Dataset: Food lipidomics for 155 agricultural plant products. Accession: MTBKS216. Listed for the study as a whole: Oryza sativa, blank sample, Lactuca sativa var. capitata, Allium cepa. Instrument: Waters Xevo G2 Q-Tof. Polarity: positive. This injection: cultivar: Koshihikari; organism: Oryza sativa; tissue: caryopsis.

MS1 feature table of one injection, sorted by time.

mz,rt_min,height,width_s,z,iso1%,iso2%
197.114,13.28,6.5e2,4,-,-,-
157.087,13.29,1.2e3,27,-,-,-
260.150,13.29,1.2e3,12,-,-,-
213.113,13.30,1.2e3,11,-,-,-
149.026,13.30,8.9e2,4,-,-,-
181.084,13.30,6.4e2,5,-,-,-
276.146,13.30,6.2e2,2,-,-,-
209.120,13.31,1.3e3,5,1,20,-
197.119,13.31,7.5e2,8,-,-,-
237.147,13.31,6.7e2,6,-,-,-
262.165,13.31,6.7e2,5,-,-,-
304.176,13.32,6.8e2,8,-,-,-
245.142,13.35,8.1e2,6,-,-,-
255.162,13.36,8.0e2,3,-,-,-
288.182,13.36,7.0e2,5,-,-,-
145.987,13.36,5.9e2,2,-,-,-
267.163,13.37,1.0e3,4,-,-,-
225.115,13.37,7.2e2,4,-,-,-
234.136,13.37,7.0e2,6,-,-,-
267.120,13.37,6.3e2,4,-,-,-
165.086,13.37,6.0e2,6,-,-,-
213.147,13.38,9.1e2,3,-,-,-
246.172,13.38,8.2e2,15,-,-,-
119.089,13.39,1.0e3,5,-,-,-
239.127,13.39,7.7e2,8,-,-,-
274.165,13.39,6.3e2,5,-,-,-
244.153,13.40,1.1e3,5,-,-,-
145.983,13.40,8.3e2,2,-,-,-
274.170,13.40,7.0e2,3,-,-,-
251.185,13.40,6.8e2,8,-,-,-
170.127,13.40,1.6e3,3,-,-,-
141.092,13.40,7.3e2,8,-,-,-
243.123,13.40,6.7e2,3,-,-,-
257.143,13.40,6.3e2,4,-,-,-
153.095,13.41,1.2e3,3,-,-,-
229.141,13.41,1.4e3,6,-,-,-
185.118,13.41,1.1e3,8,-,-,-
251.124,13.41,7.7e2,4,-,-,-
195.139,13.41,7.1e2,5,-,-,-
201.115,13.41,6.9e2,2,-,-,-
225.111,13.42,7.0e2,3,-,-,-
272.149,13.42,8.2e2,3,-,-,-
190.953,13.42,7.0e2,4,-,-,-
199.168,13.42,5.9e2,3,-,-,-
185.077,13.43,1.2e3,3,-,-,-
181.085,13.43,6.2e2,3,-,-,-
223.133,13.44,6.5e2,4,-,-,-
304.172,13.44,6.5e2,2,-,-,-
267.125,13.44,6.4e2,3,-,-,-
119.090,13.45,1.6e3,4,-,-,-
171.101,13.45,1.0e3,6,-,-,-
209.113,13.45,8.3e2,3,-,-,-
271.156,13.45,7.4e2,8,-,-,-
235.128,13.45,6.6e2,3,-,-,-
255.124,13.45,5.9e2,12,-,-,-
213.150,13.46,7.6e2,6,-,-,-
262.166,13.47,7.5e2,9,-,-,-
153.090,13.47,6.5e2,2,-,-,-
391.283,13.47,6.4e2,2,-,-,-
241.144,13.47,8.0e2,6,-,-,-
229.145,13.48,1.4e3,10,-,-,-
213.117,13.48,1.3e3,3,-,-,-
143.070,13.48,8.6e2,3,-,-,-
167.111,13.48,8.5e2,3,-,-,-
302.191,13.48,6.0e2,2,-,-,-
190.957,13.49,9.0e2,5,-,-,-
195.120,13.49,8.3e2,3,-,-,-
199.098,13.49,7.4e2,6,-,-,-
125.098,13.49,8.5e2,4,-,-,-
285.172,13.49,8.6e2,1,-,-,-
229.141,13.50,9.7e2,2,-,-,-
193.126,13.51,6.7e2,6,-,-,-
185.084,13.51,6.4e2,3,-,-,-
181.090,13.51,6.3e2,5,-,-,-
271.151,13.51,6.7e2,4,-,-,-
171.149,13.52,1.1e3,25,-,-,-
199.096,13.52,8.1e2,4,-,-,-
209.116,13.52,7.9e2,6,-,-,-
229.110,13.52,5.9e2,3,-,-,-
228.192,13.52,7.9e2,6,-,-,-
157.084,13.52,1.1e3,3,-,-,-
302.194,13.52,1.0e3,2,-,-,-
171.105,13.52,7.8e2,6,-,-,-
179.107,13.52,7.5e2,3,-,-,-
151.099,13.52,6.3e2,2,-,-,-
241.139,13.53,9.9e2,1,-,-,-
251.188,13.53,7.5e2,4,-,-,-
137.097,13.53,6.7e2,21,-,-,-
260.145,13.53,8.1e2,2,-,-,-
139.078,13.53,8.0e2,2,-,-,-
115.076,13.53,7.7e2,3,-,-,-
199.130,13.53,6.9e2,5,-,-,-
127.077,13.53,6.6e2,5,-,-,-
255.126,13.54,9.9e2,3,-,-,-
145.985,13.54,8.3e2,4,-,-,-
185.080,13.54,6.0e2,2,-,-,-
245.144,13.54,6.0e2,2,-,-,-
105.955,13.54,7.7e2,9,-,-,-
302.156,13.54,7.0e2,2,-,-,-
111.082,13.54,6.1e2,17,-,-,-
